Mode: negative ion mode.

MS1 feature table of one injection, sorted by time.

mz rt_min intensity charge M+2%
410.804 0.51 3.0e0 - -
303.783 0.53 1.6e1 - -
390.833 0.53 9.3e0 - -
447.661 0.53 9.1e0 - -
163.892 0.53 7.3e0 - -
174.892 0.53 6.1e0 - -
212.834 0.53 5.1e0 - -
359.712 0.54 1.2e1 - -
299.784 0.54 1.1e1 - -
178.884 0.54 7.1e0 - -
247.936 0.56 2.3e1 - -
214.826 0.56 9.1e0 - -
190.887 0.58 8.1e0 - -
145.897 0.60 1.8e1 - -
166.891 0.60 5.1e0 - -
304.785 0.61 2.2e1 - -
234.819 0.61 3.0e0 - -
184.889 0.63 6.6e0 - -
306.783 0.65 2.4e1 - -
146.938 0.65 7.3e0 - -
340.857 0.65 6.1e0 - -
257.892 0.90 1.7e1 - -
1174.072 0.92 1.3e1 - -
358.880 0.99 1.2e1 - -
259.896 1.02 1.1e1 - -
400.775 1.04 1.9e1 - -
173.007 1.04 8.1e0 - -
399.972 1.05 1.5e1 - -
399.791 1.07 1.6e1 - -
262.930 1.11 1.4e1 - -
403.781 1.12 2.1e1 - -
244.855 1.12 1.2e1 - -
378.873 1.12 1.2e1 - -
328.912 1.14 1.0e1 - -
145.896 1.14 1.0e1 - -
143.896 1.17 1.8e1 - -
304.786 1.19 1.9e1 - -
112.986 1.19 1.6e1 - -
240.862 1.19 1.4e1 - -
259.018 1.19 4.3e0 - -
